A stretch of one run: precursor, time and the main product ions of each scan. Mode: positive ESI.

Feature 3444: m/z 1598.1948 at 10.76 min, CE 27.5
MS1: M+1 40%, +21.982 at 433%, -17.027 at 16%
strong (>30%): 184.0739
medium (5-30%): 185.0775
weak (<5%): 125.0001

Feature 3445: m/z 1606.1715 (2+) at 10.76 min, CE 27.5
strong (>30%): 649.5190 650.5217 773.5109 782.5699 832.5845
medium (5-30%): 526.3289 599.5039 600.5076 625.5173 626.5254 627.5388 723.4930 724.4963 749.5147 750.5169 774.5151 783.5777 808.5828 809.5964 810.6067 833.5888 1441.3964

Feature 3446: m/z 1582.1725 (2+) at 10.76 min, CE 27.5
strong (>30%): 599.5045 649.5172 650.5291 723.4951 773.5089 782.5706 783.5714 810.6062 832.5901 833.5872
medium (5-30%): 504.3487 526.3300 577.5193 600.5082 625.5150 651.5272 724.4992 760.5869 774.5018 784.5768 1193.4033 1582.1624

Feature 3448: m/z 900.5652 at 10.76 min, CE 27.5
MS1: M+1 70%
strong (>30%): 146.9823 649.5193 773.5089
medium (5-30%): 86.0966 91.9480 91.9546 341.3044 569.6172 832.5801
weak (<5%): 88.9303 106.0611 156.0020 215.9288 234.1915 367.4161 394.2171 434.7620 786.1632

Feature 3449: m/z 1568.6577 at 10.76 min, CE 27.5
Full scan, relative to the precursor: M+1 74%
strong (>30%): 146.9822 184.0739
medium (5-30%): 198.0899 577.5249 599.5024 603.5411 625.5180 723.4901 749.5148 782.5662 808.5864
weak (<5%): 147.5745 228.4980 600.5044 649.5240 650.5215 1333.9093

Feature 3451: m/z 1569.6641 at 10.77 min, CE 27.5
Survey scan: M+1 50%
strong (>30%): 184.0739
weak (<5%): 124.9999 760.5927 810.6065

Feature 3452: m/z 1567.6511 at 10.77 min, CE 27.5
strong (>30%): 184.0739
medium (5-30%): 146.9818 273.8900 432.0995 507.1690 507.2429 588.0860 599.5068 625.5242 649.5226 650.5251 782.5680 830.9633 1113.4873 1345.5356
weak (<5%): 111.0561 120.6618 128.3528 149.2490 237.3268 275.7746

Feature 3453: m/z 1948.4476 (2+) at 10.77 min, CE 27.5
strong (>30%): 285.9788 291.7363 323.7013 371.9647 536.8862 599.5051 649.5253 650.5257 723.4952 782.5743 783.5788 832.5926 1492.5421

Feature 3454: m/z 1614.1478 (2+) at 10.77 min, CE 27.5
strong (>30%): 303.1151 309.8665 372.3424 810.6021 837.1337 1238.1836 1363.7444

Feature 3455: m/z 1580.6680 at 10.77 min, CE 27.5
strong (>30%): 184.0739
medium (5-30%): 146.9819 185.0770 599.5048 649.5168 684.4533 723.4885 1026.7261 1180.9153 1186.9069 1231.8962 1266.7681
weak (<5%): 132.5860 144.3083 155.3902 170.2760 172.4724 198.0904 213.2434 279.0464 499.4445 549.8974

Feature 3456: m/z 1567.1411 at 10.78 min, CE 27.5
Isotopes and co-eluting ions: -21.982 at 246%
strong (>30%): 184.0740
medium (5-30%): 146.9819 190.7142 275.1330 312.1679 508.4478 1425.4226
weak (<5%): 126.3412 160.1357

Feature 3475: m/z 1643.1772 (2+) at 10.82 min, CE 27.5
strong (>30%): 649.5187 650.5218 773.5115 774.5145 832.5850 833.5883
medium (5-30%): 627.5367
weak (<5%): 341.3051 489.2397 628.5394 834.5931

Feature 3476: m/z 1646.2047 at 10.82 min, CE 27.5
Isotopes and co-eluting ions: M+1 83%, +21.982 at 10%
strong (>30%): 184.0739
weak (<5%): 125.0001 185.0776 198.0893 649.5204 650.5222 651.5253

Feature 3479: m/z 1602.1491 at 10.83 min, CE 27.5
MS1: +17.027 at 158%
strong (>30%): 184.0738
medium (5-30%): 185.0774
weak (<5%): 124.9997 810.6080

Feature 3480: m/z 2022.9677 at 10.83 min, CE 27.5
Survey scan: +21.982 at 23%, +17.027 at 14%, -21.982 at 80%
strong (>30%): 649.5183 773.5115 832.5852
medium (5-30%): 146.9822 184.0739 198.0898 341.3069 577.5268 599.5041 627.5330 650.5234 723.4981 774.5080 782.5734 833.5858
weak (<5%): 600.5102 628.5466 651.5204 724.5049 773.6409 783.5806 1222.2114

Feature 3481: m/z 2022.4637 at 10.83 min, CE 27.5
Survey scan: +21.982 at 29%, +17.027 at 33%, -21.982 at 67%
strong (>30%): 649.5188 773.5130 832.5832
medium (5-30%): 146.9822 184.0739 198.0887 507.1829 599.4997 627.5336 650.5218 723.4988 774.5209 782.5676 833.5895
weak (<5%): 341.3072 489.2393 577.5261 782.3554 820.8908 831.8550 1252.0721 1455.3945

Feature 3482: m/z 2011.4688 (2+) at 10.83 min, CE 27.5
strong (>30%): 649.5194 773.5124 832.5858 833.5881
medium (5-30%): 599.5053 600.5078 603.5452 625.5209 627.5408 650.5225 723.4955 749.5050 774.5133 782.5688 808.5897 809.5892 810.6072 811.6118 1592.1654 1642.1539
weak (<5%): 506.3623 626.5250

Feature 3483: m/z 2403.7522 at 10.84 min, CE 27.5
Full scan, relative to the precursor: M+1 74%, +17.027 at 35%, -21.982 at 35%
strong (>30%): 184.0740 649.5185 650.5200 773.5099 832.5809
medium (5-30%): 198.0893 341.3045 489.2386 577.5232 578.5298 599.5043 600.5069 651.5226 723.4961 724.5002 774.5192 782.5720 783.5742 833.5888 2060.4307 2108.9250
weak (<5%): 548.3328

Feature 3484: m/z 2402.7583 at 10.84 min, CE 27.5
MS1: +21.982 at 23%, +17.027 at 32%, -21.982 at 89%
strong (>30%): 184.0737 649.5195 773.5129 832.5828
medium (5-30%): 198.0893 577.5297 599.5046 650.5266 723.4966 748.1492 774.5153 782.5746 783.5749 833.5948 1643.2648
weak (<5%): 172.5831 192.6457 197.1419 203.9660 256.2941 283.9274

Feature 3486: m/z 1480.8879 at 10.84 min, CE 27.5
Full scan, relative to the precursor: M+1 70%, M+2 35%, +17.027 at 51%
strong (>30%): 186.0761 204.0869 264.2686
medium (5-30%): 126.0557 138.0557 144.0657 161.9097 168.0660 262.2541 273.8147 290.0869 1044.1959 1444.7817

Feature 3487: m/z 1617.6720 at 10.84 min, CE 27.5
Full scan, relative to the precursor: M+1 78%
strong (>30%): 146.9821 184.0739 649.5195
medium (5-30%): 341.3082 517.5540 577.5228 599.5027 600.5110 625.5205 627.5384 650.5195 723.4924 773.5114 782.5778 832.5908 833.5967 1220.4369 1448.6431
weak (<5%): 126.1550 137.7933 198.0910 277.2505

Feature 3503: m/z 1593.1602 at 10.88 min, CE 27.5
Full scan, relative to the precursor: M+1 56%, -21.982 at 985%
strong (>30%): 184.0738 649.5153
medium (5-30%): 146.9822 248.4232 507.0930 507.1607 507.2348 513.8300 543.4848 577.5222 599.5049 600.5046 650.5231 723.5036 724.4969 773.5139 774.5153 782.5756 783.5754 825.9929
weak (<5%): 198.0894 259.0536

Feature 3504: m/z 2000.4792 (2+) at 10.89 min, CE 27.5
strong (>30%): 649.5208 773.5139 810.6030 811.6086 832.5848
medium (5-30%): 372.9066 650.5190 760.5817 774.5161 833.5910 883.0176 1797.1025 2295.0579

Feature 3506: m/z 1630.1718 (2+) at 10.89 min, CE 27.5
strong (>30%): 649.5178 773.5143 832.5897
medium (5-30%): 271.0479 508.5747 625.5202 639.7329 650.5198 808.5829 952.1135 2308.8838

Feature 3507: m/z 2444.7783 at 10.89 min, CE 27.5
strong (>30%): 184.0738 649.5179
medium (5-30%): 185.0776 198.0893 650.5211 651.5248 773.5121 774.5137 810.6025 832.5861 833.5873 834.5937
weak (<5%): 341.3064 627.5359 766.3083 775.5093 811.6088 824.6219

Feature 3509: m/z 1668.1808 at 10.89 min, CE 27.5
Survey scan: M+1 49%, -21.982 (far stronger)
strong (>30%): 146.9815 649.5197 650.5212 675.5381 773.5099
medium (5-30%): 125.5862 144.0626 511.7124 518.1021 631.4795 651.5015

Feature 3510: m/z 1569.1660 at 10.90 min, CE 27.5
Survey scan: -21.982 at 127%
strong (>30%): 184.0739
weak (<5%): 124.9996 185.0771 198.0905 757.2100 812.2693 1156.8309

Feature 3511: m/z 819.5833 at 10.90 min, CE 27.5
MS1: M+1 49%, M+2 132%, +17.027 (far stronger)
strong (>30%): 91.9487 91.9544 184.0741
medium (5-30%): 176.9730 193.1341 654.0043 663.9834

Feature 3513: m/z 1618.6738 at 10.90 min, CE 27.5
strong (>30%): 146.9822 649.5187 650.5178 773.5094
medium (5-30%): 184.0737 198.0895 341.3053 577.5215 599.4996 600.5106 603.5378 625.5149 627.5367 651.5295 749.5095 774.5155 778.9323 782.5735 808.5894 832.5863 833.5850
weak (<5%): 628.5446

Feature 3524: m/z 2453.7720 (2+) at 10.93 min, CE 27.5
strong (>30%): 649.5187 650.5218 773.5115 832.5852 833.5879
medium (5-30%): 627.5353 774.5149 834.5905 1642.1936 1643.1816
weak (<5%): 341.3049 489.2397 628.5377 651.5255 775.5172 824.6154 1644.1731

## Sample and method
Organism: Mus musculus
Acquired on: Thermo Q Exactive Orbitrap
Study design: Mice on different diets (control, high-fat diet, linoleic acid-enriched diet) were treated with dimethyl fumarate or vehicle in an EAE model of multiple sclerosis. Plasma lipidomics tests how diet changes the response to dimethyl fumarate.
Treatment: dimethyl fumarate
Medium: control diet
Material: blood plasma
Sample: chromatography: Reversed phase; Thermo Acclaim C30 (150 x 2.1mm,3um); sample source: Plasma
Dataset: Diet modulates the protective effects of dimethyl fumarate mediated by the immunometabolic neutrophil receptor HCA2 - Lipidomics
